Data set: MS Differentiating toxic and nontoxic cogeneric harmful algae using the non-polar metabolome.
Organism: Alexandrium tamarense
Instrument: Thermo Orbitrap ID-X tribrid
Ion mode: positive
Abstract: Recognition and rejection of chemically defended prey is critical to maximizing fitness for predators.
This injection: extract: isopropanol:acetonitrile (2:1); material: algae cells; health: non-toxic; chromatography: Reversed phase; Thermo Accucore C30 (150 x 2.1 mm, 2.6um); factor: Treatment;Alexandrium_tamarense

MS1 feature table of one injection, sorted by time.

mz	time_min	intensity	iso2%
462.415	3.10	5.8e5	-
835.476	3.11	5.8e5	-
635.467	3.12	2.5e6	-
173.449	3.12	1.3e6	-
797.520	3.12	1.1e6	-
884.625	3.12	8.2e5	-
898.640	3.12	8.1e5	-
792.898	3.12	7.1e5	-
785.576	3.12	6.5e5	-
742.562	3.12	5.9e5	-
351.268	3.12	5.3e5	-
628.912	3.12	4.8e5	-
804.525	3.12	4.0e5	-
173.448	3.13	1.9e6	-
333.242	3.13	1.7e6	-
780.353	3.13	7.1e5	-
1851.275	3.13	4.3e5	-
1439.022	3.14	2.5e6	57
670.468	3.14	1.9e6	-
760.573	3.14	1.5e6	-
840.543	3.14	1.4e6	-
841.557	3.14	1.1e6	-
925.533	3.14	6.5e5	-
359.258	3.14	5.9e5	-
698.500	3.14	5.2e5	-
826.546	3.15	2.6e6	-
959.574	3.15	1.1e6	-
876.656	3.15	7.9e5	-
924.656	3.15	6.5e5	-
740.546	3.15	5.8e5	-
662.499	3.15	5.4e5	-
858.539	3.15	4.1e5	-
832.593	3.16	1.2e6	-
610.447	3.16	1.0e6	-
1579.021	3.16	9.6e5	-
831.618	3.16	7.7e5	-
831.502	3.16	5.4e5	-
879.576	3.16	4.4e5	-
843.502	3.16	4.3e5	-
1446.954	3.16	4.2e5	-
838.546	3.16	2.6e6	22
587.410	3.16	1.0e6	-
606.423	3.16	9.4e5	-
331.227	3.16	9.3e5	-
383.400	3.16	6.1e5	-
578.897	3.16	3.7e5	-
747.539	3.16	3.7e5	-
605.420	3.17	1.4e6	-
1386.921	3.17	6.1e5	-
762.531	3.17	4.5e5	-
779.587	3.17	3.2e5	-
870.588	3.18	2.0e6	-
830.614	3.18	1.6e6	-
787.464	3.18	1.4e6	-
758.593	3.18	1.0e6	-
730.583	3.18	8.0e5	-
646.504	3.18	7.3e5	-
649.458	3.18	7.2e5	-
1231.815	3.18	6.5e5	-
850.619	3.18	6.4e5	-
558.872	3.18	6.2e5	-
643.376	3.18	5.6e5	-
616.515	3.18	4.8e5	-
778.583	3.18	3.8e5	-
557.873	3.18	3.8e5	-
808.524	3.18	3.7e5	-
809.446	3.18	3.7e5	-
591.441	3.18	3.5e5	-
536.588	3.18	3.2e5	-
664.536	3.19	2.1e6	-
930.645	3.19	1.3e6	-
1555.020	3.19	6.9e5	-
436.342	3.19	6.4e5	-
478.389	3.19	5.3e5	-
833.596	3.19	4.9e5	-
850.559	3.19	4.9e5	-
558.375	3.19	4.8e5	-
898.544	3.19	4.0e5	-
797.556	3.19	3.3e5	-
818.578	3.20	3.0e6	-
738.515	3.20	2.5e6	-
611.467	3.20	1.0e6	-
848.604	3.20	8.7e5	-
841.579	3.20	6.9e5	-
860.625	3.20	5.2e5	-
976.664	3.20	3.7e5	-
860.605	3.21	8.9e5	-
906.564	3.21	5.5e5	-
923.528	3.21	5.3e5	-
1563.060	3.21	4.8e5	-
1116.668	3.22	1.1e6	-
728.567	3.22	7.5e5	-
1646.119	3.23	8.3e5	-
729.571	3.23	6.9e5	-
1766.182	3.24	1.2e6	81
865.321	3.24	9.8e5	-
879.979	3.24	9.1e5	-
880.994	3.24	6.1e5	-
866.309	3.24	5.1e5	-
762.588	3.25	1.8e6	-
